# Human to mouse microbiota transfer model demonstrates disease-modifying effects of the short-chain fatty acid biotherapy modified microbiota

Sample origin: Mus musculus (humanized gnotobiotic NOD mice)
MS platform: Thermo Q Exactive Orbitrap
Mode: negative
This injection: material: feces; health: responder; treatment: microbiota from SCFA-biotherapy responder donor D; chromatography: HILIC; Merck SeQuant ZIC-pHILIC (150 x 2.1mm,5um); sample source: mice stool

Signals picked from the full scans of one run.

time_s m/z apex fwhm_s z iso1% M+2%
485 610.2349 4.6e5 27 - - -
485 251.1129 3.6e5 18 - - -
485 246.0442 2.9e5 9 - - -
485 269.1389 2.8e5 5 - - -
485 275.0586 2.7e5 6 - - -
485 293.1507 2.6e5 12 - - -
485 367.1508 2.5e5 15 - - -
486 184.1091 2.1e6 14 - - -
486 206.0127 2.0e6 14 - - -
486 114.0559 1.8e6 44 - - -
486 185.0567 1.4e6 18 - - -
486 297.0613 1.4e6 16 - - -
486 217.1192 1.1e6 41 - - -
486 139.0035 1.1e6 36 - - -
486 380.0983 7.5e5 51 - - -
486 251.0230 5.6e5 25 - - -
486 256.2362 5.0e5 128 - - -
486 615.3907 4.8e5 26 - - -
486 177.0404 3.9e5 14 - - -
486 223.0720 3.5e5 29 - - -
486 433.1606 2.9e5 5 - - -
486 154.0622 2.7e5 13 - - -
486 207.0503 2.7e5 14 - - -
486 303.0877 2.4e5 12 - - -
486 303.1087 2.1e5 5 - - -
487 175.0247 1.6e6 14 - - -
487 227.0672 1.1e6 22 - - -
487 237.0991 1.1e6 18 - - -
487 157.0696 7.3e5 34 - - -
487 216.0598 7.2e5 19 - - -
487 439.1712 6.8e5 47 - - -
487 337.1400 4.6e5 34 - - -
487 278.1149 3.2e5 13 - - -
487 403.1229 3.0e5 15 - - -
487 247.0720 2.5e5 11 - - -
487 253.1196 2.2e5 6 - - -
487 259.1304 2.1e5 17 - - -
488 675.3888 1.5e6 24 1 47 -
488 230.0760 9.9e5 26 - - -
488 295.0819 3.4e5 56 - - -
488 302.0342 3.3e5 8 - - -
488 219.1753 2.4e5 10 - - -
488 157.1234 2.1e5 14 - - -
489 210.0883 1.4e6 16 - - -
489 245.0123 4.8e5 16 - - -
489 351.1817 3.6e5 15 - - -
489 320.1346 2.8e5 13 - - -
489 180.0301 2.6e5 11 - - -
489 297.5633 2.5e5 15 - - -
490 311.1242 2.3e6 27 1 17 -
490 255.0881 1.7e6 21 - - -
490 237.1242 7.2e5 24 - - -
490 154.9808 6.4e5 44 - - -
490 375.1559 4.5e5 15 - - -
490 321.1454 4.1e5 24 - - -
490 205.0352 4.0e5 18 - - -
490 141.0556 4.0e5 37 - - -
490 339.0716 3.6e5 25 - - -
490 267.0180 4.6e5 15 - - -
490 250.0831 3.3e5 21 - - -
490 247.0610 2.3e5 14 - - -
490 112.0402 2.2e5 10 - - -
490 329.0862 2.1e5 14 - - -
491 242.0667 1.7e6 30 - - -
491 229.1443 1.5e6 15 - - -
491 305.1155 1.0e6 24 - - -
491 258.0624 7.0e5 16 - - -
491 218.0127 4.9e5 19 - - -
491 633.7951 4.2e5 32 - - -
491 226.1084 3.5e5 36 - - -
491 282.0618 2.8e5 18 - - -
491 118.0297 2.7e5 5 - - -
491 185.0091 2.6e5 14 - - -
491 403.1486 2.6e5 7 - - -
491 123.0562 2.6e5 5 - - -
491 394.1141 2.5e5 32 - - -
491 339.1558 2.4e5 7 - - -
492 162.0559 7.4e5 14 - - -
492 168.0301 5.1e5 26 - - -
492 359.0972 4.3e5 32 - - -
492 174.0488 3.8e5 16 - - -
492 257.1143 3.6e5 35 - - -
492 333.1091 2.8e5 8 - - -
492 254.5697 2.2e5 12 - - -
493 152.0717 5.7e5 17 - - -
493 162.0230 3.2e5 19 - - -
493 380.1350 2.9e5 10 - - -
493 220.0619 2.5e5 7 - - -
493 209.0928 2.2e5 12 - - -
494 260.0769 7.6e5 23 - - -
494 114.0685 6.8e5 34 - - -
494 108.0453 3.1e5 44 - - -
494 373.1107 2.6e5 19 - - -
494 225.0074 2.2e5 10 - - -
494 535.1454 2.2e5 10 - - -
495 176.0751 2.3e6 15 1 13 -
495 127.0036 2.9e5 8 - - -
495 209.0820 2.4e5 13 - - -
495 215.1288 2.4e5 34 - - -
495 225.1133 2.3e5 11 - - -
495 333.1913 2.1e5 5 - - -
496 136.0403 3.1e5 14 - - -
496 302.1245 2.9e5 20 - - -
496 210.0159 2.8e5 43 - - -
496 109.0293 2.8e5 16 - - -
496 437.1563 2.7e5 14 - - -
496 317.1355 2.4e5 7 - - -
496 337.0926 2.1e5 6 - - -
497 145.0142 1.7e6 13 - - -
497 333.1342 1.7e6 20 1 24 -
497 258.9609 6.5e5 12 - - -
497 350.1840 5.8e5 19 - - -
497 211.0281 5.0e5 15 - - -
497 205.0174 4.8e5 15 - - -
497 349.1402 4.7e5 27 - - -
497 379.1758 4.7e5 38 - - -
497 517.1336 4.5e5 27 - - -
497 364.1037 3.2e5 17 - - -
497 152.0352 3.1e5 30 - - -
497 135.0450 3.1e5 34 - - -
497 246.0446 3.0e5 9 - - -
497 161.0653 2.5e5 5 - - -
497 487.3051 2.5e5 18 - - -
497 293.0669 2.5e5 13 - - -
498 215.1036 3.5e5 31 - - -
498 165.0410 2.4e5 6 - - -
498 381.1312 2.4e5 5 - - -
498 327.0712 2.4e5 8 - - -
499 271.0943 5.3e5 24 - - -
499 163.0070 5.0e5 15 - - -
499 201.0879 2.5e5 63 - - -
499 194.0821 2.5e5 7 - - -
499 125.8998 8.3e5 147 - - -
499 141.0192 7.3e5 17 - - -
499 260.9589 6.9e5 11 - - -
499 219.1067 6.6e5 44 - - -
499 258.0442 5.5e5 13 - - -
499 304.1043 3.0e5 14 - - -
499 267.0985 3.0e5 21 - - -
499 296.0771 2.5e5 8 - - -
499 158.0609 2.4e5 7 - - -
499 181.0982 2.2e5 12 - - -
499 226.0484 2.1e5 7 - - -
500 222.1246 7.6e5 34 - - -
500 158.0457 5.5e5 56 - - -
500 328.1035 4.1e5 81 - - -
500 126.0672 3.5e5 12 - - -
500 378.1777 2.6e5 9 - - -
500 345.1783 2.5e5 6 - - -
500 286.1297 2.2e5 9 - - -
500 321.1086 2.0e5 9 - - -
501 160.0614 1.1e6 33 - - -
501 247.0280 3.9e5 32 - - -
501 288.0814 3.2e5 10 - - -
501 256.1187 2.1e5 10 - - -
502 338.1240 3.4e5 39 - - -
502 235.0867 2.7e5 6 - - -
502 406.1980 2.4e5 9 - - -
502 195.0329 2.3e5 11 - - -
502 218.0940 2.2e5 19 - - -
502 576.3135 2.1e5 15 - - -
503 399.0812 8.1e5 17 2 32 -
503 233.0125 7.1e5 16 - - -
503 169.0982 3.0e5 115 - - -
503 313.1405 2.6e5 21 - - -
503 349.1613 2.1e5 7 - - -
503 161.0593 2.1e5 6 - - -
503 372.2142 2.1e5 13 - - -
504 248.1143 2.7e5 5 - - -
504 280.1187 2.5e5 18 - - -
504 281.0998 2.1e5 18 - - -
505 350.0719 3.2e5 15 - - -
505 301.1407 3.1e5 43 - - -
505 387.1405 2.2e5 5 - - -
505 215.0664 2.1e5 11 - - -
505 116.0716 2.1e5 5 - - -
506 216.0511 1.7e6 19 - - -
506 271.1303 4.4e5 61 - - -
506 397.1616 3.1e5 16 - - -
506 400.1025 2.7e5 8 - - -
506 371.2181 2.6e5 18 - - -
506 226.0828 2.4e5 15 - - -
506 143.0545 2.1e5 15 - - -
507 103.0400 5.8e5 28 - - -
507 155.0713 4.7e5 34 - - -
507 223.0475 3.2e5 18 - - -
507 257.0787 2.9e5 41 - - -
507 290.1246 2.1e5 9 - - -
508 283.0641 1.5e6 21 2 31 -
508 167.0459 5.3e5 15 - - -
508 169.0141 3.8e5 15 - - -
508 277.1192 3.6e5 30 - - -
508 350.1246 3.0e5 17 - - -
508 131.0713 2.4e5 20 - - -
508 251.1035 2.3e5 16 - - -
509 399.1020 1.4e6 12 - - -
509 183.0775 3.8e5 48 - - -
509 186.0407 3.5e5 60 - - -
509 799.1700 2.6e5 11 - - -
509 303.1084 2.5e5 8 - - -
